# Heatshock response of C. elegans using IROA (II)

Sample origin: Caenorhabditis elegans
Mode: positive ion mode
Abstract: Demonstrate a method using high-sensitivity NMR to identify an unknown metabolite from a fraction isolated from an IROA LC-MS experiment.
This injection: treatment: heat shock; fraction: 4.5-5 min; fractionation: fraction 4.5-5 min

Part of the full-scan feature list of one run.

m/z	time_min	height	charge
245.205	4.47	2.0e6	-
310.126	4.47	1.6e6	-
140.075	4.47	1.4e6	1
236.111	4.47	6.4e5	-
246.209	4.47	6.1e5	-
206.118	4.47	4.1e5	-
122.096	4.47	1.8e6	-
130.123	4.47	1.3e6	-
235.108	4.47	1.0e6	-
113.097	4.47	8.6e5	-
123.100	4.47	6.8e5	-
270.155	4.48	3.9e6	1
115.075	4.48	1.8e6	-
246.145	4.48	1.0e6	-
245.141	4.48	5.8e5	-
253.128	4.48	2.9e6	1
179.128	4.48	6.0e5	-
129.120	4.48	6.0e5	-
202.127	4.48	4.4e5	-
221.170	4.49	3.0e6	2
140.143	4.49	2.0e6	1
114.066	4.49	7.9e5	-
215.089	4.49	5.8e5	-
240.192	4.50	1.4e6	-
239.188	4.50	9.9e5	-
441.332	4.50	6.2e5	1
145.086	4.51	1.9e6	-
118.091	4.51	8.3e5	-
117.085	4.51	7.3e5	-
238.185	4.51	5.0e5	-
152.138	4.51	5.7e6	-
170.120	4.51	3.2e6	-
163.096	4.51	3.0e6	-
315.141	4.51	2.9e6	-
169.117	4.51	2.2e6	-
151.134	4.51	2.0e6	-
147.121	4.51	2.0e6	1
327.182	4.51	2.0e6	-
316.145	4.51	1.8e6	1
326.178	4.51	1.8e6	-
152.109	4.51	1.6e6	-
227.175	4.51	1.5e6	1
328.185	4.51	1.4e6	-
116.079	4.51	1.3e6	-
325.175	4.51	1.3e6	-
168.113	4.51	1.2e6	-
164.100	4.51	1.1e6	1
151.106	4.51	1.1e6	-
90.082	4.51	1.1e6	-
230.158	4.51	1.0e6	-
249.157	4.51	9.6e5	-
127.075	4.51	8.7e5	-
211.050	4.51	8.6e5	-
324.172	4.51	7.2e5	-
176.041	4.51	6.6e5	-
146.089	4.51	5.4e5	-
150.103	4.51	5.4e5	-
86.096	4.51	5.3e5	-
181.072	4.51	5.0e5	-
89.078	4.51	4.7e5	-
134.099	4.51	4.6e5	-
150.131	4.51	4.4e5	-
126.542	4.51	4.4e5	-
133.095	4.51	4.1e5	-
115.075	4.52	5.3e6	-
114.066	4.52	3.7e6	1
229.155	4.52	2.5e6	-
231.120	4.52	1.7e6	-
210.044	4.52	1.5e6	-
86.071	4.52	1.5e6	-
175.034	4.52	9.9e5	-
87.077	4.52	5.9e5	-
485.239	4.52	5.1e5	-
253.118	4.52	4.8e5	-
226.016	4.52	4.2e5	-
435.123	4.52	6.8e5	-
126.039	4.52	6.7e5	-
146.552	4.52	6.0e5	-
436.127	4.52	5.6e5	1
422.172	4.52	5.3e5	-
211.166	4.52	4.3e5	-
449.171	4.52	4.2e5	-
427.189	4.53	5.2e6	-
426.185	4.53	3.5e6	-
428.193	4.53	3.0e6	1
425.182	4.53	1.8e6	-
203.091	4.53	1.4e6	1
424.179	4.53	1.1e6	-
423.175	4.53	8.5e5	-
290.129	4.53	7.0e5	-
282.103	4.53	6.2e5	-
485.741	4.53	5.4e5	2
464.305	4.53	5.0e5	-
85.065	4.53	3.3e6	-
281.099	4.53	1.2e6	-
242.207	4.53	7.9e5	-
287.110	4.53	5.5e5	-
163.107	4.53	5.3e5	-
160.097	4.54	3.9e6	-
166.117	4.54	3.5e6	-
165.114	4.54	2.0e6	-
209.138	4.54	1.7e6	1
365.061	4.54	1.4e6	-
161.100	4.54	1.2e6	-
164.110	4.54	1.1e6	-
376.098	4.54	1.1e6	-
231.170	4.54	1.1e6	-
375.094	4.54	1.1e6	-
86.060	4.54	9.3e5	-
236.187	4.54	9.2e5	-
237.190	4.54	8.3e5	1
90.073	4.54	7.4e5	-
366.064	4.54	7.0e5	1
162.104	4.54	6.8e5	-
374.091	4.54	6.1e5	-
101.042	4.54	6.0e5	-
374.709	4.54	5.6e5	-
142.159	4.54	4.9e5	-
232.174	4.54	4.9e5	-
230.033	4.54	4.9e5	-
203.139	4.54	4.8e5	-
197.078	4.54	4.7e5	-
463.301	4.54	4.7e5	-
241.204	4.54	4.7e5	-
247.040	4.54	4.3e6	-
246.037	4.54	2.5e6	-
289.089	4.54	1.2e6	-
228.134	4.54	1.2e6	-
102.045	4.54	1.2e6	-
360.105	4.54	1.0e6	-
371.142	4.54	9.2e5	-
370.139	4.54	8.4e5	-
225.016	4.54	7.2e5	-
231.036	4.54	6.7e5	-
262.148	4.54	6.6e5	-
244.030	4.55	5.1e6	1
140.011	4.55	2.3e6	-
157.086	4.55	1.8e6	-
261.144	4.55	1.3e6	-
151.070	4.55	1.0e6	-
97.028	4.55	8.2e5	-
267.165	4.55	8.1e5	1
236.111	4.55	6.8e5	-
133.059	4.55	6.1e5	-
150.066	4.55	6.1e5	-
361.109	4.55	5.7e5	-
125.061	4.55	5.5e5	-
369.136	4.55	4.4e5	-
132.056	4.55	4.4e5	-
271.178	4.55	4.2e5	-
256.129	4.56	1.8e6	-
246.145	4.56	1.5e6	-
257.135	4.56	1.3e6	-
235.108	4.56	1.3e6	-
245.092	4.56	1.2e6	-
255.125	4.56	1.1e6	-
304.144	4.56	1.0e6	-
245.141	4.56	8.7e5	-
246.097	4.56	8.2e5	-
247.099	4.56	7.9e5	-
266.161	4.56	7.4e5	-
259.142	4.56	6.6e5	-
374.207	4.56	5.9e5	-
217.097	4.56	5.6e5	-
284.134	4.56	4.8e5	-
272.181	4.56	4.4e5	-
302.207	4.56	3.4e6	-
316.254	4.56	3.1e6	-
315.251	4.56	3.0e6	-
157.116	4.56	2.5e6	-
314.247	4.56	1.7e6	-
141.091	4.56	9.5e5	-
258.136	4.56	8.0e5	-
155.110	4.56	7.1e5	-
313.244	4.56	6.6e5	-
324.192	4.56	6.1e5	-
327.221	4.56	5.6e5	-
325.195	4.56	4.9e5	-
305.148	4.56	4.8e5	-
733.183	4.56	4.3e5	-
390.108	4.57	3.0e6	-
152.100	4.57	2.9e6	-
303.211	4.57	2.2e6	-
229.118	4.57	1.9e6	1
264.181	4.57	1.4e6	-
156.113	4.57	1.3e6	-
304.214	4.57	8.3e5	-
267.181	4.57	6.6e5	-
338.239	4.57	5.3e5	-
134.089	4.57	4.9e5	-
314.178	4.57	4.5e5	-
184.105	4.57	1.6e6	-
760.145	4.57	6.4e5	1
784.225	4.57	5.0e5	1
782.219	4.57	4.8e5	-
134.080	4.57	4.3e5	-
459.048	4.57	4.2e5	-
238.166	4.57	4.1e5	-
121.068	4.58	5.1e6	-
150.084	4.58	3.4e6	-
222.149	4.58	2.9e6	1
187.127	4.58	2.8e6	-
131.070	4.58	2.7e6	-
118.058	4.58	2.6e6	-
188.133	4.58	2.6e6	-
120.065	4.58	2.5e6	-
324.202	4.58	2.3e6	-
143.072	4.58	1.9e6	-
165.091	4.58	1.9e6	-
186.121	4.58	1.7e6	-
201.112	4.58	1.7e6	-
136.087	4.58	1.6e6	-
389.104	4.58	1.4e6	-
296.170	4.58	1.3e6	-
334.235	4.58	1.2e6	-
325.205	4.58	1.1e6	1
335.239	4.58	1.0e6	-
333.232	4.58	1.0e6	-
185.114	4.58	9.7e5	-
119.061	4.58	8.6e5	-
308.149	4.58	7.9e5	-
279.144	4.58	7.3e5	-
332.228	4.58	7.1e5	-
306.204	4.58	7.1e5	-
297.174	4.58	6.8e5	-
770.178	4.58	6.8e5	-
123.080	4.58	6.8e5	-
132.074	4.58	6.5e5	-
162.128	4.58	6.5e5	-
305.201	4.58	5.9e5	-
307.207	4.58	5.2e5	-
759.142	4.58	4.9e5	-
386.094	4.58	4.4e5	-
241.105	4.58	5.6e6	1
391.111	4.58	5.6e6	-
301.126	4.58	4.1e6	-
157.084	4.58	2.5e6	-
311.159	4.58	2.2e6	-
302.129	4.58	2.1e6	1
360.202	4.58	1.8e6	1
117.091	4.58	1.8e6	-
310.156	4.58	1.7e6	-
155.157	4.58	1.7e6	-
89.060	4.58	1.7e6	-
312.163	4.58	1.4e6	-
772.185	4.58	1.3e6	1
125.061	4.58	1.2e6	-
309.152	4.58	1.2e6	-
256.242	4.58	1.1e6	-
771.182	4.58	1.1e6	-
248.095	4.58	9.4e5	-
202.107	4.58	8.2e5	-
245.130	4.58	7.9e5	-
303.175	4.58	6.8e5	-
388.101	4.58	6.6e5	-
783.222	4.58	5.6e5	-
244.124	4.58	5.5e5	-
150.140	4.58	5.1e5	-
155.107	4.58	4.9e5	-
387.098	4.58	4.6e5	-
331.225	4.58	4.3e5	-
256.122	4.58	4.2e5	-
304.197	4.58	4.1e5	-
149.136	4.59	1.7e6	-
244.202	4.59	1.5e6	-
122.051	4.59	1.3e6	-
246.136	4.59	1.3e6	-
255.239	4.59	1.0e6	-
130.086	4.59	9.0e5	-
491.308	4.59	7.4e5	-
294.145	4.59	7.0e5	-
73.065	4.59	6.5e5	-
257.125	4.59	6.3e5	-
150.128	4.59	6.2e5	-
254.235	4.59	5.8e5	-
242.180	4.59	4.9e5	-
295.148	4.59	4.7e5	-
269.151	4.59	4.7e5	-
249.099	4.59	4.7e5	-
258.129	4.59	4.3e5	-
91.113	4.59	2.1e6	-
86.096	4.59	1.7e6	-
245.205	4.59	1.0e6	-
504.351	4.59	4.6e5	-
150.131	4.60	3.5e6	-
143.107	4.60	1.3e6	-
90.110	4.60	8.0e5	-
492.311	4.60	7.6e5	1
87.100	4.60	5.7e5	-
412.090	4.60	5.6e5	-
503.348	4.60	4.7e5	-
180.102	4.60	4.7e5	-
125.096	4.60	4.4e5	-
293.191	4.60	4.1e5	-
494.271	4.60	1.0e6	-
180.138	4.60	9.8e5	-
493.267	4.60	9.4e5	-
223.108	4.60	7.4e5	-
495.274	4.60	7.0e5	-
484.237	4.60	6.7e5	-
483.234	4.60	6.2e5	-
558.206	4.60	5.5e5	-
497.328	4.60	5.2e5	-
225.114	4.60	4.7e5	-
506.358	4.60	4.6e5	-
233.141	4.60	4.1e5	-
402.056	4.61	2.3e6	-
403.060	4.61	1.6e6	1
415.100	4.61	1.4e6	-
239.111	4.61	6.3e5	-
617.390	4.61	6.0e5	-
308.697	4.61	5.6e5	-
231.134	4.61	4.3e5	-
410.080	4.62	2.4e6	1
409.077	4.62	2.0e6	-
414.096	4.62	1.7e6	-
413.093	4.62	1.1e6	-
202.100	4.62	8.2e5	-
171.063	4.62	7.9e5	-
250.144	4.62	7.2e5	-
616.386	4.62	6.8e5	-
232.138	4.62	6.3e5	-
309.138	4.62	6.0e5	-
112.076	4.62	5.9e5	-
247.138	4.62	5.4e5	-
601.221	4.62	5.2e5	-
242.150	4.62	5.1e5	-
615.383	4.62	5.1e5	-
586.171	4.62	5.4e6	1
607.242	4.62	5.0e6	1
431.261	4.62	4.4e6	-
411.194	4.62	4.1e6	1
192.084	4.62	3.9e6	-
605.235	4.62	3.2e6	-
193.088	4.62	2.6e6	-
604.232	4.62	2.4e6	-
593.195	4.62	2.1e6	-
140.108	4.62	2.1e6	-
133.084	4.62	2.0e6	-
428.251	4.62	1.7e6	-
167.119	4.62	1.5e6	-
125.083	4.62	1.4e6	-
157.086	4.62	1.1e6	-
238.107	4.62	8.5e5	-
592.191	4.62	7.9e5	-
200.105	4.62	7.3e5	-
231.113	4.62	6.1e5	-
152.108	4.62	6.0e5	-
975.273	4.62	5.7e5	-
152.103	4.62	5.0e5	-
155.090	4.63	5.3e6	-
195.094	4.63	4.9e6	-
132.081	4.63	4.8e6	-
118.065	4.63	4.2e6	-
168.122	4.63	4.2e6	-
217.131	4.63	4.2e6	-
429.254	4.63	3.4e6	-
141.111	4.63	3.3e6	-
154.087	4.63	2.8e6	-
154.114	4.63	2.2e6	-
119.069	4.63	1.9e6	-
516.204	4.63	1.5e6	-
170.060	4.63	1.4e6	-
181.097	4.63	1.3e6	-
125.089	4.63	1.3e6	-
161.098	4.63	1.1e6	-
603.228	4.63	9.8e5	-
417.214	4.63	8.6e5	-
76.030	4.63	7.5e5	-
124.080	4.63	7.1e5	-
143.069	4.63	6.4e5	-
591.188	4.63	5.9e5	-
226.170	4.63	4.5e5	-
606.238	4.63	4.7e6	-
160.095	4.63	4.7e6	-
147.063	4.63	3.9e6	-
520.217	4.63	3.7e6	-
126.092	4.63	2.8e6	-
194.091	4.63	2.7e6	-
418.218	4.63	2.6e6	-
231.181	4.63	2.2e6	-
117.057	4.63	1.9e6	-
217.135	4.63	1.0e6	-
74.023	4.63	9.3e5	-
148.067	4.63	8.0e5	-
427.248	4.63	7.9e5	-
115.054	4.63	7.4e5	-
180.094	4.63	6.4e5	-
602.225	4.63	5.8e5	-
986.308	4.63	5.4e5	-
134.087	4.63	4.7e5	-
161.079	4.63	4.5e5	-
393.154	4.63	4.4e5	-
259.609	4.64	5.3e6	-
144.081	4.64	3.5e6	-
259.108	4.64	3.1e6	-
139.095	4.64	2.6e6	-
138.092	4.64	2.0e6	-
145.084	4.64	1.9e6	-
380.110	4.64	9.1e5	-
